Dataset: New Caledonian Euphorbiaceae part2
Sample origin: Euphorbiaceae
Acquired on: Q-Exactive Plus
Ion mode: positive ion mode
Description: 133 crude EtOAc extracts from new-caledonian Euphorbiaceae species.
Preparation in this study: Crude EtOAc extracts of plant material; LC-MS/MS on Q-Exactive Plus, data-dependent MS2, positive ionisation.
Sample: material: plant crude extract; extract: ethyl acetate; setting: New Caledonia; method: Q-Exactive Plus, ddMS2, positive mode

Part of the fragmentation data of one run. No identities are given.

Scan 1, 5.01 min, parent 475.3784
69.0705;54
81.0706;70
95.0861;154
107.0860;111
109.1016;150
119.0860;85
121.1016;128
123.1172;76
127.1120;80
133.1015;92
135.0808;55
135.1169;106
147.1170;89
149.0965;93
149.1327;78
161.1325;104
173.1331;57
175.1486;59
205.1587;54
243.1747;59
335.2582;207
475.3789;1000

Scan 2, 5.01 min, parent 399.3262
81.0705;656
93.0705;302
95.0861;1000
105.0703;275
107.0860;577
109.1016;662
119.0859;395
121.1015;578
123.1172;367
133.1015;469
135.1171;524
137.1328;540
145.1015;271
147.1171;443
149.1328;434
159.1169;293
161.1329;345
163.1484;317
173.1325;301
175.1484;295
189.1640;231
201.1638;229

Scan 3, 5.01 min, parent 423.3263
81.0705;537
95.0860;1000
107.0859;881
109.1015;764
119.0859;725
121.1014;834
133.1013;666
135.1170;633
145.1012;692
147.1169;597
149.1326;433
159.1170;722
161.1326;741
171.1169;441
173.1327;689
175.1481;507
185.1325;492
187.1483;597
199.1484;483
201.1638;432
405.3149;563
423.3272;429

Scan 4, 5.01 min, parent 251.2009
67.0549;901
69.0705;88
79.0548;146
81.0705;1000
85.0653;56
93.0704;240
95.0860;578
107.0859;233
109.1015;246
119.0859;62
121.1015;343
123.1171;165
131.0856;78
133.1015;56
135.0807;55
135.1170;271
137.1327;90
145.1014;89
149.0963;113
149.1326;109
159.1170;62
163.1119;128

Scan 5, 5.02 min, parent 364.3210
88.0761;86
91.0546;1000
102.0916;48
118.0864;58
242.2476;133
256.2632;522
272.2581;342
364.3206;272

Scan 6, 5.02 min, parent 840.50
296.1590;52
309.1899;42
372.2260;46
395.2275;36
518.2947;718
519.2968;259
573.3363;147
574.3391;64
601.3333;150
602.3347;85
627.3815;88
628.3882;46
632.3749;230
633.3769;127
645.3929;125
646.3965;79
712.4387;100
713.4371;86
811.5072;228
812.5065;276
813.5077;45
840.5024;1000

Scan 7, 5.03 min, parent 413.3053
95.0860;352
105.0702;191
107.0859;291
109.1015;402
119.0856;337
121.1014;333
133.1012;418
135.1169;234
145.1011;356
147.1168;421
157.1011;247
159.1167;242
161.1326;234
175.1116;303
187.1482;292
189.1275;213
189.1639;221
193.1223;577
207.1380;217
383.2947;270
395.2940;342
413.3024;1000

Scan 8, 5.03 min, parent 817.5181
100.1124;1000
128.1070;45
256.1653;117
308.1964;111
336.1910;73
407.2651;115

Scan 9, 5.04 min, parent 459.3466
64.0700;572
81.0704;841
93.0704;397
95.0860;1000
107.0859;929
109.1015;999
119.0856;455
121.1013;735
123.1169;414
133.1013;782
135.1169;610
145.1013;506
147.1170;634
149.1326;423
159.1168;453
161.1323;531
173.1329;417
175.1483;488
177.1637;393
187.1483;554
189.1637;628
201.1645;418

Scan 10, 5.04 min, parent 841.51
309.1916;49
518.2946;435
519.2979;732
520.3015;174
573.3351;80
574.3389;191
586.3422;57
601.3281;80
602.3333;221
603.3392;75
628.3869;131
632.3736;158
633.3764;403
634.3824;144
645.3887;62
646.3972;221
647.4061;57
713.4418;202
714.4385;76
812.5082;491
813.5114;223
841.5060;1000

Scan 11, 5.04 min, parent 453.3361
81.0703;652
93.0702;481
95.0859;978
105.0700;484
107.0858;906
109.1015;870
119.0858;764
121.1014;917
133.1011;964
135.1168;603
145.1010;659
147.1167;685
159.1168;1000
161.1323;738
171.1168;514
173.1322;749
175.1477;553
185.1326;486
187.1482;725
199.1480;539
201.1638;586
233.1538;614

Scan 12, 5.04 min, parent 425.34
81.0704;630
93.0703;421
95.0859;1000
107.0858;827
109.1014;868
119.0857;644
121.1013;957
123.1169;384
133.1013;681
135.1168;773
145.1009;427
147.1168;499
149.1326;576
159.1168;526
161.1326;501
163.1483;387
173.1327;484
175.1481;519
187.1481;549
189.1637;453
201.1639;386
203.1797;373

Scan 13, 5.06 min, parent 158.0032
55.9352;101
74.9383;112
76.9337;58
78.9977;172
97.0082;311
102.0919;45
106.9925;942
115.9646;305
117.9600;161
125.0029;1000
128.9511;132
133.9751;52
135.9457;61

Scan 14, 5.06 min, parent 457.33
81.0706;618
93.0705;361
95.0861;1000
105.0704;349
107.0860;626
109.1017;791
119.0860;635
121.1016;884
123.1172;309
133.1016;568
135.1172;438
137.1328;318
145.1014;476
147.1172;630
149.1329;379
159.1176;473
161.1330;450
173.1328;369
175.1484;363
187.1489;402
189.1638;353
205.1595;391

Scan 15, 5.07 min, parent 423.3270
81.0704;587
93.0703;380
95.0860;1000
105.0702;352
107.0859;690
109.1015;799
119.0858;565
121.1014;780
123.1170;359
133.1013;693
135.1169;589
145.1012;476
147.1168;552
149.1325;482
159.1169;528
161.1325;472
173.1324;454
175.1482;420
185.1324;381
187.1481;581
189.1638;437
201.1637;483

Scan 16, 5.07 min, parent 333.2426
81.0704;274
93.0704;323
95.0861;480
107.0859;739
109.1018;356
119.0858;312
121.1013;513
123.1169;302
125.0962;232
133.1010;316
135.1169;665
145.1014;347
147.1166;213
149.1328;389
159.1168;503
161.1322;208
163.1483;253
173.1327;674
187.1483;229
243.2109;1000
245.2259;357
255.2107;369

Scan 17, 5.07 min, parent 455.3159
81.0706;582
95.0861;1000
107.0860;835
109.1016;894
119.0859;759
121.1016;999
123.1171;478
133.1013;761
135.1170;801
145.1016;691
147.1169;708
159.1171;737
161.1327;562
163.1482;421
173.1327;514
175.1485;447
177.1643;432
187.1485;630
189.1275;437
189.1641;438
201.1637;472
205.1591;674

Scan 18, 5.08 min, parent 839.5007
64.0008;213
296.1585;22
372.2250;18
454.3227;16
472.2929;23
518.2965;399
519.2992;47
573.3361;97
601.3309;140
627.3862;59
632.3762;223
633.3766;30
645.3941;96
712.4391;78
745.6954;19
811.5033;215
812.5114;68
839.5012;1000

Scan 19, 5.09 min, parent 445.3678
81.0704;601
95.0859;1000
105.0702;408
107.0859;612
109.1015;639
119.0858;500
121.1014;653
123.1170;320
133.1012;478
135.1169;688
145.1013;450
147.1168;505
149.1326;395
159.1169;410
161.1326;615
163.1481;461
175.1481;562
187.1482;436
189.1639;475
191.1795;600
201.1639;638
203.1797;373

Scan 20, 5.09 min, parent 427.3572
69.0706;187
81.0705;654
83.0861;162
95.0861;1000
105.0704;146
107.0860;238
109.1017;438
119.0858;188
121.1016;276
123.1171;403
133.1013;195
135.1170;298
137.1327;726
145.1013;201
147.1171;213
149.1326;240
159.1169;164
161.1329;195
173.1329;169
187.1483;165
189.1638;146
201.1639;162

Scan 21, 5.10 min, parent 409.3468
81.0705;730
95.0860;1000
105.0703;399
107.0859;652
109.1015;672
119.0858;481
121.1015;578
123.1171;365
133.1014;411
135.1169;548
137.1326;335
145.1013;469
147.1169;471
149.1326;362
159.1169;426
161.1326;460
173.1325;334
175.1482;369
187.1482;380
189.1639;385
191.1795;450
201.1638;508

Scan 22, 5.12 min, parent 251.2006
55.0550;69
63.9970;105
67.0550;942
69.0706;98
79.0550;145
81.0706;1000
85.0654;61
93.0705;264
95.0861;579
107.0861;249
109.1017;274
121.1016;386
123.1172;174
131.0859;98
133.1013;66
135.1171;288
137.1329;87
145.1014;113
149.0964;112
149.1328;102
159.1171;64
163.1121;114

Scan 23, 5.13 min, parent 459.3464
64.0361;254
81.0704;600
95.0860;1000
107.0859;438
109.1016;718
119.0859;395
121.1015;554
123.1172;467
133.1015;403
135.1170;391
137.1327;428
147.1169;509
149.1328;307
159.1170;284
161.1329;394
163.1486;304
173.1326;369
175.1485;290
187.1483;359
189.1640;333
217.1956;500
459.3444;266

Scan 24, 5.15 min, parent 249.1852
67.0550;47
71.0862;1000
81.0704;66
91.0548;56
93.0705;49
95.0860;58
99.0809;586
105.0704;62
109.0652;43
119.0858;65
133.1014;91
135.0808;43
137.0964;46
149.0962;92
151.1119;281
167.1069;83
231.1745;44
249.1850;109

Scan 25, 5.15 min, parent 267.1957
55.0551;46
64.0370;53
67.0548;45
71.0862;1000
81.0705;54
83.0862;41
91.0547;55
93.0704;48
99.0809;446
107.0495;79
133.1015;64
135.0807;59
149.0961;118
151.1119;187
161.0962;44

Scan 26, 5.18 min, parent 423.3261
81.0705;474
93.0704;414
95.0860;1000
107.0859;629
109.1015;719
119.0858;572
121.1015;668
123.1170;410
133.1013;688
135.1169;542
145.1013;554
147.1169;576
149.1325;404
159.1169;563
161.1326;536
173.1326;525
175.1481;406
185.1326;365
187.1482;592
189.1638;370
199.1483;386
201.1639;464

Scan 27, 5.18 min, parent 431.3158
81.0704;386
85.0653;1000
95.0861;698
107.0860;448
109.1016;441
111.0809;670
119.0859;381
121.1015;443
133.1013;334
135.1170;418
139.0756;509
145.1013;322
147.1170;318
159.1171;358
161.1328;379
173.1327;391
175.1484;295
187.1484;314
193.1594;286
199.1483;285
213.1639;315
395.2951;326

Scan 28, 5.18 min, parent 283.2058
55.0550;91
64.0309;89
69.0706;255
83.0861;125
95.0859;54
97.1016;79
109.1015;79
121.1013;53
123.1171;92
147.0805;159
161.0962;214
173.0961;153
175.1118;154
185.0964;175
187.1119;245
199.1119;611
201.1277;218
213.1274;398
215.1434;71
227.1431;240
241.1587;131
283.2056;1000

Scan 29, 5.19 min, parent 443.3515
81.0705;635
93.0704;369
95.0861;1000
107.0860;588
109.1016;701
119.0859;458
121.1015;965
123.1171;321
133.1013;559
135.1170;595
145.1013;364
147.1170;555
149.1328;396
159.1168;439
161.1327;438
163.1483;345
173.1324;402
175.1483;470
187.1486;473
189.1642;344
199.1485;327
201.1639;415

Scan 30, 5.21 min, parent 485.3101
81.0703;91
93.0703;82
95.0862;172
105.0704;76
107.0859;111
109.1018;125
119.0858;139
121.1014;148
123.1171;84
133.1016;128
135.1169;103
145.1011;91
147.1168;98
159.1169;144
161.1324;84
173.1335;67
185.1325;65
187.1482;113
189.1638;77
201.1639;99
203.1430;45
485.3105;1000

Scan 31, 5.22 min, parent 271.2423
69.0706;156
81.0705;306
95.0861;528
105.0704;185
107.0860;265
109.1016;482
119.0859;291
121.1016;290
123.1172;213
133.1015;189
135.1169;233
145.1014;165
147.1169;259
149.1327;370
161.1327;358
163.1481;240
175.1484;427
187.1483;172
189.1639;299
201.1641;396
215.1796;382
271.2421;1000

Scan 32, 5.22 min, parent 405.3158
95.0862;600
105.0703;515
107.0861;643
109.1016;567
119.0859;766
121.1016;676
133.1014;917
135.1172;435
145.1014;566
147.1171;596
159.1171;529
161.1325;543
171.1169;407
173.1327;627
175.1483;378
185.1330;538
187.1484;595
199.1485;414
201.1639;481
213.1637;368
215.1791;444
405.3151;1000

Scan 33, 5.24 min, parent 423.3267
64.0964;362
81.0705;598
93.0704;331
95.0860;1000
105.0701;382
107.0860;727
109.1016;912
119.0858;723
121.1014;933
123.1169;400
133.1012;774
135.1170;611
145.1012;560
147.1171;622
149.1324;351
159.1169;623
161.1327;539
173.1327;513
175.1482;463
187.1483;682
189.1644;430
201.1638;543

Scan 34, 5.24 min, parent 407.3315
81.0705;739
93.0704;474
95.0860;1000
107.0859;995
109.1016;807
119.0858;644
121.1014;766
123.1171;405
133.1013;771
135.1170;712
145.1012;508
147.1170;730
149.1325;524
159.1169;539
161.1326;583
163.1483;595
173.1329;475
175.1483;497
187.1480;636
189.1639;473
201.1642;415
407.3328;482

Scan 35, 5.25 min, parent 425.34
81.0705;697
93.0704;392
95.0860;1000
105.0702;320
107.0859;794
109.1015;785
119.0858;646
121.1014;896
123.1170;437
133.1013;638
135.1171;608
145.1013;429
147.1171;575
149.1326;392
159.1170;510
161.1326;567
163.1484;344
173.1327;456
175.1483;469
187.1484;515
189.1639;568
201.1639;405

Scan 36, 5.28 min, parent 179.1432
55.0550;207
67.0549;283
69.0706;226
81.0705;480
83.0861;204
91.0547;85
93.0704;171
95.0496;101
95.0860;1000
97.0653;146
97.1017;92
105.0703;171
107.0859;143
109.0652;97
109.1016;249
119.0859;255
121.1015;227
123.0808;93
133.1015;114
135.1170;116
161.1326;470
179.1432;959

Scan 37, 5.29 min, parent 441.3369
81.0705;703
85.0654;416
95.0861;1000
105.0703;333
107.0860;834
109.1016;703
119.0859;612
121.1016;881
123.1171;486
133.1014;691
135.1171;834
137.1326;347
145.1014;489
147.1170;646
149.1328;452
159.1170;481
161.1328;798
173.1331;442
175.1481;458
187.1487;450
189.1643;385
201.1642;359

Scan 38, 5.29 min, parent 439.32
81.0704;691
93.0703;437
95.0859;1000
107.0859;868
109.1015;861
119.0858;611
121.1014;915
123.1170;421
133.1012;911
135.1168;702
145.1012;626
147.1169;813
149.1325;424
159.1170;778
161.1326;777
173.1327;676
175.1483;478
185.1328;561
187.1482;598
199.1481;479
201.1643;438
203.1428;726

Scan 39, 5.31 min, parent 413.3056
81.0704;456
93.0703;355
95.0860;608
105.0703;357
107.0860;661
109.1016;464
119.0858;507
121.1014;781
133.1013;1000
135.0441;443
135.1169;534
145.1013;489
147.1169;752
149.1327;371
159.1169;608
161.1326;504
173.1325;717
175.1482;409
189.1273;345
201.1639;496
265.1952;358
283.2057;400

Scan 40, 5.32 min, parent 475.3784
81.0705;345
95.0860;903
107.0860;347
109.1016;707
111.0808;257
119.0859;314
121.1014;529
123.1171;1000
133.1014;456
135.0806;360
135.1170;523
147.1169;411
149.0964;288
149.1326;317
161.1327;335
175.1481;245
187.1480;212
189.1642;241
199.1482;280
203.1798;253
205.1594;214
217.1589;540

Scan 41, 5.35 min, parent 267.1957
55.0550;86
57.0707;79
67.0550;203
69.0706;414
79.0549;252
81.0705;236
91.0548;371
93.0704;224
95.0861;110
105.0703;204
107.0859;123
109.1016;124
117.0701;77
119.0859;1000
121.1014;115
133.1014;828
137.0964;140
147.0806;91
147.1169;277
161.1327;112
165.0914;86
203.1797;398

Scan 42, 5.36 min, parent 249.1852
67.0549;131
69.0706;114
79.0548;115
81.0705;154
91.0548;264
93.0705;132
95.0861;130
105.0704;169
107.0861;90
109.1016;101
119.0859;1000
121.1015;150
133.1015;839
135.1171;102
137.0963;188
147.0806;134
147.1170;314
161.1328;119
165.0913;227
203.1797;943
231.1748;90
249.1854;92

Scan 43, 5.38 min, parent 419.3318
95.0861;468
107.0860;430
109.1017;410
119.0859;481
121.1016;387
133.1015;543
135.1171;329
145.1014;343
147.1171;419
159.1171;427
161.1327;344
171.1170;314
173.1328;484
175.1485;656
185.1327;337
187.1483;334
199.1484;416
201.1641;330
213.1642;305
309.2220;311
335.2375;254
419.3312;1000

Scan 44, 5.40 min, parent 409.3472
81.0705;621
93.0705;339
95.0861;1000
107.0860;781
109.1016;856
119.0859;440
121.1016;676
123.1171;404
133.1015;474
135.1171;564
147.1170;524
149.1327;460
159.1170;318
161.1328;473
163.1483;565
175.1485;385
187.1483;478
189.1639;523
201.1640;385
203.1800;324
391.3367;343
409.3472;370

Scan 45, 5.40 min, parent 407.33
81.0705;559
93.0704;450
95.0861;1000
107.0860;783
109.1017;802
119.0859;716
121.1015;937
133.1015;824
135.1171;718
145.1014;462
147.1171;881
149.1327;766
159.1171;547
161.1327;782
163.1483;525
173.1328;770
175.1484;537
187.1484;995
191.1434;515
201.1640;728
215.1797;585
407.3311;608

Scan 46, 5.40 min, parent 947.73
81.0711;447
95.0867;741
107.0867;644
109.1024;737
119.0867;651
121.1024;736
133.1024;787
135.1180;615
145.1024;503
147.1181;708
149.1338;464
159.1182;597
161.1339;657
173.1340;606
175.1496;663
187.1498;568
191.1447;795
199.1499;543
201.1656;645
227.1813;449
419.3341;816
420.3376;1000

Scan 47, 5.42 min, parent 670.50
317.8131;5
337.2278;10
339.2141;9
355.2025;6
355.2402;19
357.2210;61
454.7913;6
633.0193;5
652.4753;9
670.4957;1000

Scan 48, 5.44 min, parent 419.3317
63.9677;356
81.0704;361
95.0858;613
107.0858;541
109.1014;540
119.0857;506
121.1013;584
133.1012;830
135.1167;356
145.1011;462
147.1168;549
159.1167;550
161.1323;490
171.1167;355
173.1325;520
175.1480;671
185.1324;394
187.1479;434
199.1480;569
201.1634;544
213.1637;423
419.3308;1000

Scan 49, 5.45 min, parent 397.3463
81.0704;761
93.0703;255
95.0859;1000
107.0858;536
109.1014;755
119.0856;331
121.1013;637
123.1169;271
133.1012;427
135.1168;889
147.1167;323
149.1323;773
159.1166;260
161.1323;479
163.1479;867
173.1326;218
175.1481;374
177.1274;488
177.1634;255
187.1478;229
189.1638;308
397.3491;231

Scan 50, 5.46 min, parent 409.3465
81.0706;721
93.0706;315
95.0862;1000
105.0703;301
107.0861;649
109.1017;695
119.0860;452
121.1016;727
123.1172;290
133.1015;523
135.1171;606
147.1171;490
149.1328;496
159.1172;321
161.1327;487
163.1485;416
173.1329;329
175.1484;400
187.1487;387
189.1643;468
201.1643;338
203.1797;320

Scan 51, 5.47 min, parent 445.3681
81.0705;457
95.0860;1000
105.0703;336
107.0860;546
109.1016;534
119.0859;541
121.1015;755
123.1173;272
133.1015;447
135.1170;674
145.1013;502
147.1171;398
149.1327;370
159.1171;447
161.1328;658
163.1483;360
173.1329;290
175.1486;503
187.1483;379
189.1641;716
191.1796;744
201.1640;753

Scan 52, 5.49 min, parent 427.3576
81.0705;359
95.0861;1000
107.0860;390
109.1016;653
119.0859;266
121.1015;381
123.1171;361
133.1013;303
135.1170;402
137.1326;182
145.1012;187
147.1169;217
149.1327;273
159.1171;208
161.1330;236
163.1482;244
173.1327;287
175.1482;187
177.1639;183
187.1483;231
189.1638;209
191.1796;199

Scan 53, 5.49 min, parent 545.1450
414.0733;53
427.0821;292
428.0858;88
429.1002;212
441.0984;155
442.1044;50
444.0847;137
445.0915;294
453.0966;54
455.0767;76
456.0826;231
459.1078;1000
460.1126;168
470.1007;195
471.1081;420
472.0803;72
487.1023;612
488.1067;118
502.1230;56
545.1439;57

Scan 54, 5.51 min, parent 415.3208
81.0704;464
93.0704;292
95.0860;1000
105.0702;278
107.0858;563
109.1015;809
119.0859;411
121.1014;688
123.1169;225
127.1119;280
133.1012;683
135.1169;423
137.1326;257
145.1012;269
147.1168;572
149.1326;273
159.1168;346
161.1325;338
173.1324;274
175.1483;394
177.1639;476
203.1798;368

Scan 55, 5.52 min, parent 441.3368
64.0696;356
81.0705;452
93.0705;360
95.0860;1000
107.0859;666
109.1015;767
119.0858;554
121.1014;843
123.1171;471
133.1013;664
135.1169;835
145.1012;478
147.1169;534
149.1325;453
159.1167;465
161.1327;563
163.1481;521
173.1324;450
175.1482;553
187.1481;537
189.1641;447
201.1642;418

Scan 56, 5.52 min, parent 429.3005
64.0275;567
81.0705;814
93.0704;571
95.0860;986
107.0859;880
109.1015;958
119.0858;700
121.1015;987
123.1168;468
133.1014;1000
135.0805;788
135.1169;664
137.0962;817
145.1013;637
147.1169;658
159.1169;747
161.1329;579
173.1328;485
175.1483;484
177.1275;469
187.1480;712
203.1429;527

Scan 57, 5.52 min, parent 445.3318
81.0704;712
95.0860;982
105.0703;411
107.0859;731
109.1015;950
119.0860;475
121.1014;1000
123.1172;427
133.1015;470
135.1169;777
145.1011;458
147.1168;508
149.1327;554
159.1167;524
161.1325;539
163.1482;365
175.1482;571
177.1637;709
187.1484;594
189.1644;468
201.1633;437
203.1797;407

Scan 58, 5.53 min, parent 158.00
55.9352;69
74.9382;204
76.9336;95
78.9976;180
92.9486;64
97.0081;302
102.0918;60
106.9924;887
115.9644;522
117.9598;298
125.0028;1000
128.9510;91
133.9749;92
135.9455;47
135.9701;54

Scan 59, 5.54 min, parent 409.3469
81.0705;519
93.0704;322
95.0860;817
107.0860;759
109.1016;644
119.0859;545
121.1014;753
123.1171;329
133.1013;602
135.1170;1000
145.1013;322
147.1170;543
149.1326;438
159.1171;398
161.1327;535
173.1327;372
175.1484;565
187.1482;605
189.1640;584
201.1640;496
203.1795;380
391.3368;323

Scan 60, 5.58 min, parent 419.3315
81.0705;207
95.0860;243
107.0860;1000
109.1016;182
119.0858;190
121.1015;323
133.1014;204
135.1170;212
145.1014;225
147.1170;487
159.1170;314
161.1327;233
171.1169;158
173.1327;216
175.1482;162
185.1328;207
187.1483;245
199.1482;220
201.1640;183
213.1638;175
227.1796;195
419.3313;759
